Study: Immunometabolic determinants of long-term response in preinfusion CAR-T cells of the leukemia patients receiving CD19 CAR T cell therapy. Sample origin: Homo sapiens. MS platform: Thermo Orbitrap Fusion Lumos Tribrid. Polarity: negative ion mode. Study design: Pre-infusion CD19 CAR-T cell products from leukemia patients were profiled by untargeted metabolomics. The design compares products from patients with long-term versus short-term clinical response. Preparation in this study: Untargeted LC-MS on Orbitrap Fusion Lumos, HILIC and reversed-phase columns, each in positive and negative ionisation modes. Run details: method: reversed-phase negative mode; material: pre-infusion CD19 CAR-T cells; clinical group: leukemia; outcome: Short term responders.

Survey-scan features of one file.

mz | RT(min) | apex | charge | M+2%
114.9342 | 1.78 | 2.8e5 | - | -
369.0220 | 1.82 | 1.4e5 | - | -
129.9365 | 1.82 | 1.2e5 | - | -
202.0472 | 1.82 | 7.5e4 | - | -
229.8745 | 1.82 | 6.5e4 | - | -
203.8430 | 1.82 | 6.2e4 | - | -
163.8472 | 1.83 | 1.4e5 | - | -
445.9571 | 1.83 | 8.2e4 | - | -
261.8511 | 1.84 | 2.9e5 | - | -
135.9022 | 1.84 | 2.3e5 | - | -
118.9270 | 1.84 | 1.8e5 | - | -
446.9649 | 1.84 | 7.9e4 | 1 | -
236.9292 | 1.85 | 1.1e5 | - | -
219.8457 | 1.85 | 7.5e4 | - | -
329.8387 | 1.85 | 7.0e4 | - | -
460.9682 | 1.85 | 5.4e4 | - | -
237.9307 | 1.85 | 5.0e4 | - | -
410.8127 | 1.86 | 6.7e4 | - | -
233.9310 | 1.87 | 1.6e5 | - | -
161.8501 | 1.87 | 1.3e5 | - | -
163.8977 | 1.87 | 1.2e5 | - | -
187.8738 | 1.87 | 1.1e5 | - | -
143.9357 | 1.87 | 5.1e4 | - | -
227.8945 | 1.88 | 2.6e5 | - | -
241.8922 | 1.88 | 2.5e5 | - | -
112.9993 | 1.88 | 2.3e5 | - | -
118.9269 | 1.88 | 2.0e5 | - | -
307.8563 | 1.88 | 1.7e5 | - | -
219.8627 | 1.88 | 1.1e5 | - | -
328.0589 | 1.88 | 8.8e4 | - | -
307.0801 | 1.88 | 6.6e4 | - | -
147.0301 | 1.89 | 7.9e4 | - | -
194.9249 | 1.89 | 5.0e4 | - | -
205.9353 | 1.90 | 6.2e4 | - | -
127.0151 | 1.91 | 1.3e5 | - | -
213.8732 | 1.92 | 6.1e4 | - | -
358.9884 | 1.92 | 5.5e4 | - | -
285.9089 | 1.92 | 5.3e4 | - | -
352.8540 | 1.93 | 3.7e5 | - | -
118.9270 | 1.93 | 1.8e5 | - | -
342.8252 | 1.93 | 1.1e5 | - | -
239.9031 | 1.93 | 1.0e5 | - | -
199.9006 | 1.93 | 8.0e4 | - | -
101.9412 | 1.93 | 7.0e4 | - | -
378.7787 | 1.93 | 6.5e4 | - | -
488.8289 | 1.93 | 5.8e4 | - | -
252.9163 | 1.93 | 5.1e4 | - | -
375.8438 | 1.93 | 4.8e4 | - | -
223.9021 | 1.93 | 5.8e4 | - | -
420.8415 | 1.94 | 1.6e5 | - | -
309.8567 | 1.94 | 9.0e4 | - | -
179.9365 | 1.94 | 6.6e4 | - | -
102.9489 | 1.95 | 7.1e4 | - | -
112.9996 | 1.96 | 2.4e5 | - | -
173.9264 | 1.97 | 1.7e5 | - | -
159.8941 | 1.97 | 5.0e4 | - | -
114.0274 | 1.98 | 2.2e5 | - | -
155.8661 | 1.98 | 6.3e4 | - | -
100.9338 | 1.99 | 1.4e5 | - | -
349.8976 | 1.99 | 6.4e4 | - | -
339.9419 | 1.99 | 5.3e4 | - | -
112.0154 | 2.00 | 3.5e5 | - | -
361.9502 | 2.00 | 3.0e5 | - | -
294.9648 | 2.00 | 2.2e5 | - | -
202.4734 | 2.00 | 1.7e5 | - | -
319.9106 | 2.00 | 1.1e5 | - | -
321.9075 | 2.00 | 7.1e4 | - | -
274.9861 | 2.00 | 5.6e4 | - | -
394.8897 | 2.00 | 5.4e4 | - | -
316.9527 | 2.01 | 3.2e5 | 1 | 16
345.9342 | 2.01 | 2.7e5 | - | -
487.9735 | 2.01 | 2.1e5 | 1 | -
565.9166 | 2.01 | 1.0e5 | - | -
253.0041 | 2.01 | 1.0e5 | - | -
103.9205 | 2.01 | 8.9e4 | - | -
494.9260 | 2.01 | 7.6e4 | 1 | -
457.0442 | 2.01 | 7.3e4 | - | -
160.9850 | 2.01 | 6.5e4 | - | -
587.8983 | 2.01 | 6.1e4 | - | -
383.8591 | 2.01 | 6.0e4 | - | -
435.0149 | 2.01 | 5.3e4 | - | -
247.9569 | 2.02 | 3.5e5 | 2 | -
435.0620 | 2.02 | 3.0e5 | 1 | -
442.0144 | 2.02 | 2.7e5 | 1 | -
177.0349 | 2.02 | 2.4e5 | - | -
692.9740 | 2.02 | 1.8e5 | 1 | 16
202.0456 | 2.02 | 1.6e5 | - | -
447.0178 | 2.02 | 1.6e5 | - | -
662.0444 | 2.02 | 1.6e5 | 1 | 14
176.0286 | 2.02 | 1.5e5 | - | -
144.9906 | 2.02 | 1.5e5 | - | -
292.0136 | 2.02 | 1.3e5 | - | -
470.4655 | 2.02 | 1.2e5 | 2 | -
714.9558 | 2.02 | 1.2e5 | 1 | 23
400.0196 | 2.02 | 1.1e5 | - | -
563.9684 | 2.02 | 1.0e5 | 1 | -
204.9740 | 2.02 | 9.1e4 | - | -
468.9998 | 2.02 | 9.1e4 | 1 | 35
412.0738 | 2.02 | 8.9e4 | - | -
481.4568 | 2.02 | 7.5e4 | 2 | -
202.1135 | 2.02 | 7.3e4 | - | -
337.9860 | 2.02 | 6.3e4 | - | -
186.9861 | 2.02 | 5.8e4 | - | -
106.9440 | 2.02 | 5.4e4 | - | -
534.9873 | 2.02 | 4.9e4 | - | -
518.9029 | 2.03 | 2.7e5 | 1 | 10
217.0272 | 2.03 | 2.6e5 | - | -
443.0033 | 2.03 | 2.2e5 | - | -
201.6825 | 2.03 | 1.8e5 | - | -
285.0149 | 2.03 | 1.7e5 | 1 | -
684.0261 | 2.03 | 1.6e5 | 1 | -
151.0555 | 2.03 | 1.5e5 | - | -
159.9772 | 2.03 | 1.5e5 | - | -
543.9350 | 2.03 | 1.5e5 | 1 | -
161.9929 | 2.03 | 1.4e5 | - | -
263.0329 | 2.03 | 1.3e5 | - | -
277.9680 | 2.03 | 1.1e5 | - | -
189.9808 | 2.03 | 1.1e5 | - | -
594.8983 | 2.03 | 1.1e5 | 1 | -
296.9706 | 2.03 | 9.7e4 | - | -
541.9866 | 2.03 | 8.9e4 | 1 | -
187.9730 | 2.03 | 8.9e4 | - | -
248.9648 | 2.03 | 8.8e4 | - | -
315.0046 | 2.03 | 8.3e4 | - | -
513.0054 | 2.03 | 7.7e4 | - | -
426.0233 | 2.03 | 7.6e4 | - | -
151.9639 | 2.03 | 7.4e4 | - | -
133.0449 | 2.03 | 7.0e4 | - | -
284.9415 | 2.03 | 6.7e4 | - | -
440.0153 | 2.03 | 6.2e4 | - | -
736.9378 | 2.03 | 5.7e4 | 1 | -
195.4201 | 2.03 | 5.6e4 | - | -
322.9252 | 2.03 | 5.3e4 | - | -
408.9414 | 2.03 | 5.1e4 | - | -
221.9772 | 2.03 | 5.1e4 | - | -
616.8798 | 2.03 | 5.0e4 | - | -
291.9673 | 2.04 | 3.0e5 | - | -
202.1025 | 2.04 | 1.3e5 | - | -
295.9670 | 2.04 | 1.2e5 | - | -
409.0549 | 2.04 | 1.0e5 | - | -
271.9546 | 2.04 | 9.4e4 | - | -
499.9295 | 2.04 | 9.2e4 | 1 | -
149.9928 | 2.04 | 6.7e4 | - | -
422.0016 | 2.04 | 5.8e4 | - | -
266.0343 | 2.04 | 5.5e4 | - | -
439.9846 | 2.05 | 2.9e5 | 1 | -
202.1089 | 2.05 | 7.2e4 | - | -
134.8950 | 2.06 | 3.7e5 | - | -
239.9437 | 2.06 | 9.9e4 | - | -
461.9665 | 2.06 | 8.0e4 | - | -
281.9384 | 2.06 | 5.6e4 | - | -
194.6705 | 2.06 | 5.0e4 | - | -
115.9209 | 2.07 | 3.1e5 | - | -
132.0386 | 2.07 | 1.3e5 | - | -
111.0091 | 2.07 | 1.2e5 | - | -
532.8980 | 2.07 | 9.1e4 | - | -
631.1145 | 2.07 | 6.1e4 | - | -
367.9160 | 2.07 | 5.4e4 | - | -
165.9877 | 2.08 | 3.3e5 | - | -
393.8878 | 2.08 | 2.6e5 | - | -
123.9467 | 2.08 | 2.6e5 | - | -
265.9675 | 2.08 | 1.8e5 | - | -
289.9682 | 2.08 | 1.6e5 | 1 | -
292.9563 | 2.08 | 1.4e5 | - | -
128.0356 | 2.08 | 1.1e5 | - | -
201.3520 | 2.08 | 8.3e4 | - | -
372.4393 | 2.08 | 7.9e4 | - | -
202.8094 | 2.08 | 7.8e4 | - | -
115.0313 | 2.08 | 7.7e4 | - | -
463.9962 | 2.08 | 7.5e4 | - | -
464.9850 | 2.08 | 6.3e4 | - | -
202.0572 | 2.09 | 3.8e5 | - | -
202.0488 | 2.09 | 1.5e5 | - | -
202.1056 | 2.09 | 1.4e5 | - | -
133.9978 | 2.09 | 9.9e4 | - | -
131.0353 | 2.09 | 9.8e4 | - | -
178.2916 | 2.09 | 6.6e4 | - | -
419.9338 | 2.09 | 5.3e4 | - | -
337.9525 | 2.09 | 5.3e4 | - | -
202.1206 | 2.09 | 5.0e4 | - | -
202.0994 | 2.10 | 1.8e5 | - | -
202.0392 | 2.10 | 9.3e4 | - | -
201.9993 | 2.10 | 7.9e4 | - | -
202.0963 | 2.12 | 2.8e5 | - | -
289.9374 | 2.12 | 2.6e5 | - | -
144.9236 | 2.12 | 2.2e5 | - | -
506.8724 | 2.12 | 1.0e5 | 1 | -
155.8662 | 2.12 | 7.2e4 | - | -
115.9209 | 2.13 | 3.0e5 | - | -
438.8852 | 2.13 | 1.8e5 | 1 | -
350.9053 | 2.13 | 1.0e5 | - | -
153.8690 | 2.13 | 1.0e5 | - | -
114.9344 | 2.14 | 2.3e5 | - | -
255.8226 | 2.14 | 8.8e4 | - | -
257.8195 | 2.14 | 8.3e4 | - | -
118.9271 | 2.16 | 1.5e5 | - | -
129.9366 | 2.16 | 1.3e5 | - | -
116.9314 | 2.16 | 6.2e4 | - | -
119.9077 | 2.18 | 1.1e5 | - | -
173.9264 | 2.19 | 1.9e5 | - | -
